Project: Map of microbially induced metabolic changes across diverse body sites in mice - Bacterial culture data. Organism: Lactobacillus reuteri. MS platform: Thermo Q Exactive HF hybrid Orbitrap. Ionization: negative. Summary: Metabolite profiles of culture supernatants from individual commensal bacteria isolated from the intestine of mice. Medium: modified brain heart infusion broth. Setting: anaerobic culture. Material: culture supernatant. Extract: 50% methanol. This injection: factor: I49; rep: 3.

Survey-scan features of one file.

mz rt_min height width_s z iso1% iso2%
420.248 0.49 2.1e5 2 1 22 -
223.027 0.55 1.4e5 2 - - -
89.024 0.58 8.9e5 5 1 2 -
99.925 0.58 8.6e5 5 - - -
112.985 0.58 7.4e5 5 1 2 -
190.928 0.58 3.1e5 4 1 3 60
91.003 0.58 2.9e5 6 1 2 -
183.933 0.58 2.7e5 4 - - -
146.938 0.58 2.3e5 4 1 2 4
146.923 0.58 1.9e5 3 1 1 39
128.035 0.58 1.9e5 5 1 4 -
83.025 0.58 1.5e5 5 - - -
171.946 0.58 1.2e5 5 - - -
130.944 0.64 2.0e5 8 - - -
144.045 0.65 4.3e5 4 1 9 -
121.029 0.67 1.5e6 4 1 8 -
150.055 0.68 1.2e5 3 1 7 -
134.894 0.69 6.5e5 7 - - -
112.985 0.69 5.6e5 4 1 2 -
183.933 0.69 2.7e5 3 - - -
136.891 0.69 1.9e5 7 - - -
83.025 0.69 1.8e5 4 - - -
128.035 0.69 1.4e5 4 - - -
298.941 0.70 1.1e6 2 - - -
197.807 0.70 1.0e6 10 1 2 49
195.810 0.70 8.0e5 10 1 2 -
118.004 0.70 5.2e5 3 - - -
312.835 0.70 3.1e5 7 1 2 4
140.035 0.70 1.5e5 3 - - -
136.040 0.70 1.5e5 2 - - -
125.928 0.70 1.4e5 3 - - -
105.960 0.71 1.6e6 3 - - -
90.009 0.71 9.6e5 3 - - -
121.981 0.71 1.3e5 4 - - -
200.858 0.73 9.0e5 4 - - -
234.819 0.73 5.1e5 3 - - -
244.847 0.73 2.7e5 4 - - -
201.858 0.73 2.1e5 4 1 4 3
236.816 0.73 1.4e5 4 - - -
116.928 0.74 2.0e6 7 - - -
105.989 0.74 1.6e6 3 - - -
231.930 0.74 4.5e5 8 1 4 1
96.960 0.74 2.4e5 4 - - -
117.928 0.74 2.2e5 7 1 5 -
124.954 0.74 1.7e5 4 - - -
130.944 0.74 1.3e5 4 - - -
98.949 0.74 1.3e5 3 - - -
59.996 0.74 1.2e5 3 - - -
139.931 0.75 1.7e5 4 - - -
85.999 0.76 5.4e5 4 - - -
185.924 0.76 2.2e5 4 - - -
126.904 0.78 2.4e5 12 - - -
216.853 0.79 1.8e5 6 - - -
135.970 0.81 2.5e5 4 - - -
316.737 0.81 1.4e5 8 - - -
247.809 0.81 1.2e5 4 - - -
155.873 0.81 1.2e5 4 - - -
99.925 0.84 5.9e5 12 - - -
228.123 0.84 1.3e5 2 - - -
312.835 0.87 2.3e5 11 1 25 2
89.024 0.92 3.0e6 4 1 3 1
161.045 0.92 2.3e5 4 1 5 -
229.032 0.92 2.0e5 3 1 6 -
260.969 0.92 1.8e5 3 1 6 -
200.092 0.93 6.3e5 4 1 9 -
156.102 0.93 1.9e5 4 1 7 -
112.985 0.94 3.4e5 10 1 2 -
103.040 0.94 2.8e5 4 1 4 -
91.003 0.94 1.8e5 13 1 2 -
197.807 0.95 4.3e5 9 - - -
195.810 0.95 3.4e5 9 1 2 -
199.804 0.95 2.1e5 8 1 2 23
163.039 0.95 1.8e5 6 1 7 -
101.024 0.98 1.3e5 6 1 3 -
234.819 0.99 1.7e5 8 - - -
165.040 0.99 1.5e5 5 1 4 -
171.946 1.04 1.7e5 9 1 2 2
188.949 1.04 1.6e5 6 - - -
135.970 1.08 1.2e5 13 - - -
111.019 1.11 3.6e6 12 1 5 1
186.076 1.12 1.5e5 11 1 7 -
105.960 1.16 1.5e5 5 - - -
147.066 1.41 2.2e5 12 1 6 -
158.045 1.46 1.4e5 8 1 7 -
343.138 1.55 5.5e5 19 1 16 1
297.133 1.55 1.2e5 21 1 16 -
84.009 1.56 1.3e5 5 - - -
116.920 1.61 5.5e5 22 1 7 -
117.918 1.61 1.4e5 18 - - -
134.894 1.63 4.9e5 48 - - -
98.939 1.63 3.5e5 25 - - -
142.928 1.63 1.7e5 35 - - -
100.933 1.65 6.4e6 29 1 0 3
169.991 1.65 9.2e5 5 1 6 3
126.001 1.65 7.8e5 5 1 5 3
101.933 1.65 7.1e5 28 1 6 -
172.097 1.66 2.7e5 9 1 7 -
84.009 1.67 2.2e5 7 1 2 -
158.081 1.68 2.9e5 10 1 6 -
172.007 1.68 1.1e5 6 1 5 4
128.017 1.70 5.0e5 6 1 4 3
105.989 1.74 1.4e5 21 - - -
136.891 1.75 1.5e5 48 - - -
257.027 1.83 3.7e5 14 1 7 -
217.944 1.83 1.2e5 12 1 12 -
117.019 1.85 1.8e7 15 1 4 1
216.943 1.85 1.1e6 12 1 4 3
73.029 1.85 9.3e5 12 1 3 -
99.008 1.85 3.9e5 14 - - -
132.867 1.88 1.1e5 28 - - -
135.970 1.89 2.8e5 19 1 3 -
178.050 2.02 3.1e5 8 1 8 -
84.009 2.12 1.4e5 10 - - -
119.034 2.24 3.0e6 15 1 4 -
218.959 2.24 1.3e5 13 - - -
59.013 2.25 1.2e5 15 - - -
225.087 2.35 2.4e6 17 1 11 1
241.118 2.36 9.4e5 21 1 12 1
131.071 2.57 1.3e6 38 - - -
117.055 2.62 1.7e5 34 - - -
130.050 2.64 4.3e5 14 1 5 1
190.053 2.69 1.8e5 13 1 6 -
122.024 2.88 1.6e5 15 1 6 -
228.032 2.92 2.0e5 12 1 8 -
259.074 2.92 1.2e5 22 1 13 -
89.040 2.94 1.1e5 3 1 3 -
89.008 2.97 1.2e5 7 - - -
89.040 3.09 1.2e5 6 - - -
116.928 3.09 1.1e5 6 - - -
89.008 3.12 1.2e5 3 - - -
89.040 3.13 1.2e5 2 - - -
90.027 3.15 5.6e5 27 - - -
89.008 3.19 1.9e5 3 1 4 -
89.040 3.21 1.9e5 3 - - -
165.055 3.22 1.2e6 9 1 9 1
227.103 3.22 1.1e6 11 1 10 1
201.037 3.22 5.5e5 30 1 6 1
83.025 3.22 2.4e5 5 1 2 -
117.055 3.22 1.2e5 7 - - -
84.009 3.23 1.1e6 9 1 2 -
183.933 3.23 3.0e5 37 1 3 3
129.016 3.23 1.4e5 9 - - -
157.011 3.24 3.7e5 88 - - -
149.027 3.24 1.4e5 9 1 5 5
89.024 3.25 3.0e7 50 1 0 1
90.027 3.25 9.9e5 31 1 1 -
75.008 3.25 2.6e5 33 - - -
144.959 3.26 1.2e5 12 - - -
100.933 3.27 6.9e6 24 - - -
188.949 3.27 1.0e6 22 1 3 2
101.933 3.27 7.4e5 25 1 5 -
98.939 3.27 3.7e5 20 - - -
200.858 3.27 2.7e5 9 - - -
258.097 3.27 2.5e5 7 1 11 -
145.923 3.27 2.5e5 28 1 8 -
102.931 3.27 1.8e5 21 - - -
234.819 3.27 1.4e5 6 - - -
117.019 3.28 1.4e5 7 - - -
89.040 3.29 2.1e5 5 1 4 -
89.040 3.32 1.6e5 3 - - -
89.008 3.33 1.7e5 4 - - -
225.087 3.35 1.0e6 11 1 10 1
89.040 3.35 1.9e5 3 - - -
114.019 3.36 4.3e5 8 1 4 -
211.071 3.37 9.8e5 9 1 9 1
89.009 3.37 1.7e5 5 - - -
89.040 3.38 1.7e5 3 - - -
275.102 3.38 1.4e5 10 1 14 -
118.004 3.41 1.2e5 5 - - -
213.087 3.43 5.9e5 8 1 8 -
90.009 3.47 2.5e5 7 1 4 -
89.009 3.47 1.1e5 3 - - -
105.960 3.48 6.0e5 7 1 1 4
116.920 3.48 2.1e5 3 - - -
89.040 3.48 1.7e5 12 - - -
126.904 3.50 4.8e5 11 - - -
89.008 3.50 1.6e5 5 - - -
244.081 3.51 7.3e5 7 1 9 1
200.092 3.51 2.0e5 7 1 8 -
316.737 3.51 1.2e5 7 - - -
105.989 3.55 5.4e5 8 - - -
261.087 3.60 3.2e5 8 1 14 -
245.059 3.60 2.2e5 7 1 10 4
89.040 3.60 1.5e5 4 - - -
89.008 3.63 1.2e5 5 - - -
85.999 3.64 1.4e5 7 - - -
89.009 3.66 1.2e5 7 - - -
315.118 3.68 6.7e5 8 1 12 1
130.087 3.68 4.4e5 9 1 5 -
173.092 3.68 3.1e5 8 1 6 -
187.006 3.68 1.9e5 5 1 6 4
199.071 3.69 2.6e6 8 1 9 1
151.025 3.72 3.1e6 11 1 5 -
89.040 3.72 1.2e5 7 1 4 -
116.035 3.74 2.9e6 10 1 4 1
296.097 3.74 1.4e5 9 1 10 -
228.048 3.74 1.3e5 10 - - -
74.024 3.76 4.4e5 10 - - -
116.920 3.80 1.2e5 6 - - -
137.035 3.86 6.1e5 12 1 5 -
149.045 3.88 2.6e5 13 1 4 -
116.071 3.88 1.6e5 5 - - -
239.076 3.89 2.0e5 10 1 6 -
57.975 3.90 1.3e6 11 - - -
135.970 3.92 2.8e5 17 - - -
210.087 3.92 2.1e5 8 1 8 -
218.816 3.93 2.6e5 16 - - -
57.975 3.94 2.6e6 3 1 1 6
157.900 3.94 1.1e6 14 1 1 4
178.880 3.94 8.9e5 10 1 2 43
264.828 3.94 7.4e5 3 1 1 29
287.835 3.94 5.3e5 3 1 3 15
241.822 3.94 4.5e5 6 1 2 63
158.900 3.94 1.3e5 12 1 4 4
220.813 3.97 2.4e5 15 - - -
192.033 3.97 1.2e5 6 1 5 -
172.061 4.00 1.5e5 7 1 6 -
99.925 4.04 5.4e5 48 - - -
116.920 4.04 1.2e5 8 - - -
249.087 4.05 1.1e5 8 1 12 -
216.050 4.06 5.0e5 8 1 8 1
207.076 4.06 2.3e5 5 1 9 -
164.071 4.06 2.3e5 6 1 10 -
227.103 4.08 1.2e5 6 1 9 -
119.975 4.11 2.4e5 8 - - -
218.816 4.11 2.3e5 22 - - -
220.813 4.11 2.2e5 16 - - -
247.808 4.11 1.5e5 15 - - -
241.082 4.13 3.1e5 6 1 9 -
354.202 4.13 1.9e5 10 1 15 -
316.737 4.14 1.2e5 14 - - -
57.975 4.15 1.5e6 6 - - -
222.076 4.15 1.2e5 5 1 10 -
57.975 4.21 2.2e6 3 - - -
185.056 4.21 1.3e6 7 1 7 1
211.071 4.21 3.1e5 7 1 9 -
113.024 4.22 2.1e5 16 1 4 -
365.118 4.22 1.1e5 7 1 16 -
179.055 4.23 1.8e6 16 1 6 -
269.086 4.23 9.8e5 17 1 9 2
215.032 4.23 5.2e5 16 1 6 31
57.975 4.24 2.3e6 4 1 0 6
157.900 4.24 8.4e5 14 1 1 4
264.828 4.24 6.3e5 8 1 3 28
287.835 4.24 4.7e5 5 1 4 18
241.822 4.24 3.7e5 12 1 3 57
178.880 4.25 1.0e6 15 1 2 45
225.060 4.25 4.7e5 16 1 7 1
199.880 4.25 1.2e5 9 - - -
264.071 4.26 3.4e5 16 1 9 1
340.186 4.26 2.7e5 10 1 17 -
161.045 4.26 2.3e5 18 1 6 -
71.014 4.26 2.3e5 17 - - -
143.034 4.26 1.7e5 18 1 7 -
101.024 4.28 1.8e5 40 1 4 -
116.928 4.31 6.9e5 115 - - -
171.946 4.31 1.6e5 65 - - -
129.055 4.32 4.8e5 10 1 5 -
155.873 4.32 1.4e5 10 - - -
160.061 4.38 2.5e6 8 1 6 1
229.082 4.38 1.6e6 7 1 10 1
119.975 4.38 3.1e5 10 - - -
116.035 4.38 1.9e5 10 1 5 -
192.033 4.44 2.2e5 5 1 6 4
135.031 4.45 6.7e6 5 1 6 -
326.170 4.46 6.2e5 6 1 16 1
194.102 4.47 1.7e5 17 - - -
409.244 4.48 1.3e5 8 1 19 -
276.097 4.49 1.5e5 6 1 12 -
190.928 4.54 2.9e5 41 - - -
170.056 4.55 1.7e5 9 1 5 -
214.082 4.55 1.1e5 7 1 9 -
241.082 4.57 1.4e5 6 1 10 -
291.097 4.58 1.7e5 5 1 15 -
241.118 4.60 6.1e6 5 1 12 1
326.134 4.60 3.1e5 5 1 14 -
483.244 4.60 2.9e5 3 1 24 -
309.105 4.60 1.8e5 5 1 13 -
277.095 4.60 1.2e5 4 1 9 31
304.113 4.61 2.9e5 5 1 11 -
197.807 4.65 7.9e5 11 1 2 48
195.810 4.65 6.3e5 11 1 2 -
240.048 4.66 1.2e5 3 - - -
243.967 4.67 1.6e6 54 - - -
128.008 4.67 3.0e5 4 - - -
187.041 4.67 2.8e5 14 1 6 -
288.875 4.67 2.0e5 6 - - -
370.160 4.67 1.9e5 4 1 15 35
244.967 4.67 1.9e5 42 1 12 -
290.872 4.67 1.8e5 7 1 7 31
110.957 4.67 1.5e5 6 - - -
128.062 4.68 3.6e5 4 1 6 -
129.019 4.68 1.7e5 3 - - -
469.228 4.69 1.7e5 4 1 24 -
471.265 4.70 1.6e5 6 1 27 -
119.975 4.70 1.6e5 9 - - -
165.018 4.70 1.5e5 8 1 10 -
227.103 4.71 9.7e6 5 1 11 1
356.145 4.71 2.6e6 4 1 16 1
455.213 4.71 2.3e6 4 1 21 2
231.930 4.71 7.0e5 11 1 5 4
290.098 4.71 5.9e5 6 1 11 -
378.126 4.71 3.7e5 5 1 19 -
312.119 4.71 2.4e5 5 1 17 -
135.970 4.71 2.0e5 10 - - -
316.737 4.71 1.5e5 30 - - -
312.080 4.71 1.3e5 5 1 11 -
183.113 4.71 1.3e5 5 - - -
128.035 4.72 6.5e7 9 1 0 1
129.038 4.72 3.4e6 9 1 2 1
257.077 4.72 2.2e6 7 1 11 1
279.058 4.72 1.3e6 10 1 11 1
84.009 4.72 1.0e6 17 1 3 -
126.904 4.72 6.4e5 12 - - -
282.977 4.72 2.1e5 5 1 9 -
413.140 4.72 2.1e5 12 1 7 -
187.941 4.72 1.8e5 10 - - -
327.027 4.72 1.7e5 6 1 9 -
213.051 4.72 1.6e5 9 1 7 -
246.058 4.72 1.6e5 8 - - -
295.032 4.72 1.5e5 9 1 11 -
268.962 4.72 1.5e5 9 1 8 -
440.038 4.72 1.2e5 8 - - -
407.165 4.72 1.2e5 6 1 16 -
308.097 4.73 1.4e6 10 1 12 2
227.959 4.73 5.6e5 11 1 5 -
105.989 4.73 1.9e5 14 - - -
277.081 4.74 1.3e5 5 1 14 -
115.003 4.75 4.5e5 11 1 4 -
128.008 4.75 2.7e5 4 1 6 -
134.047 4.77 1.9e7 5 1 5 -
61.988 4.77 4.1e6 12 - - -
263.088 4.77 5.5e5 5 1 9 -
135.044 4.77 3.4e5 5 1 4 -
128.062 4.77 3.3e5 5 - - -
197.042 4.78 4.3e5 5 1 3 -
91.003 4.78 3.8e5 119 - - -
185.993 4.78 1.2e5 14 - - -
277.072 4.78 1.1e5 11 1 13 -
225.060 4.79 3.3e5 14 1 8 -
128.062 4.79 2.0e5 2 - - -
333.998 4.79 1.2e5 10 1 10 -
196.022 4.81 6.1e5 18 1 5 -
213.012 4.81 3.6e5 15 - - -
150.016 4.81 1.9e5 16 1 6 -
146.965 4.85 1.3e5 7 - - -
197.807 4.90 7.0e5 17 1 2 46
195.810 4.90 5.7e5 16 1 2 -
312.155 4.90 3.3e5 7 1 13 -
115.920 4.91 2.6e5 29 - - -
215.066 4.92 7.7e5 6 1 8 1
171.040 4.94 3.3e5 7 1 5 -
244.062 4.96 2.0e5 6 1 6 -
146.045 4.97 9.4e6 8 1 0 1
188.056 4.97 1.7e6 6 1 7 1
147.049 4.97 5.2e5 7 1 2 -
116.035 4.97 4.3e5 8 1 5 -
98.024 4.97 2.0e5 7 1 4 -
315.080 4.97 1.4e5 6 1 10 -
74.024 4.98 2.1e5 8 - - -
300.988 4.98 1.5e5 7 1 8 -
245.970 4.98 1.4e5 8 1 6 28
214.032 5.00 2.9e5 10 1 6 -
312.155 5.01 4.6e5 4 1 13 -
270.909 5.01 1.1e5 9 1 6 64
257.077 5.03 4.1e5 5 1 9 -
290.113 5.05 3.1e5 5 1 13 -
298.139 5.07 2.3e5 6 1 12 -
200.067 5.09 1.9e5 6 1 5 -
170.056 5.09 1.3e5 6 1 6 -
184.072 5.11 1.1e5 5 1 6 -
190.017 5.14 1.2e5 6 1 5 -
275.102 5.15 1.5e6 5 1 15 1
494.260 5.18 7.8e5 6 1 25 2
259.074 5.20 3.7e6 4 1 11 4
132.867 5.20 2.3e5 34 - - -
327.062 5.21 1.7e5 4 1 10 3
134.864 5.23 1.4e5 33 - - -
242.077 5.28 5.1e5 9 1 9 -
298.139 5.29 2.2e5 5 1 14 -
157.871 5.29 1.3e5 15 - - -
173.008 5.30 2.5e5 5 1 5 -
146.938 5.35 3.5e5 45 - - -
157.011 5.35 2.6e5 39 1 4 -
146.923 5.35 1.9e5 30 - - -
192.928 5.35 1.8e5 30 1 3 36
112.051 5.40 1.8e5 5 1 4 -
184.072 5.41 1.5e5 6 1 7 -
214.082 5.43 3.2e5 6 1 8 -
314.113 5.44 1.0e6 4 1 16 1
395.192 5.44 7.2e5 4 1 17 1
224.802 5.44 2.6e5 6 - - -
284.087 5.44 2.2e5 6 1 12 -
262.067 5.44 1.2e5 4 1 9 -
199.072 5.45 1.0e7 5 1 9 1
399.150 5.45 7.9e5 4 1 15 1
267.059 5.45 5.2e5 5 1 9 -
201.051 5.45 3.9e5 7 1 7 1
235.048 5.45 1.2e5 5 1 8 32
155.082 5.45 1.2e5 5 1 6 -
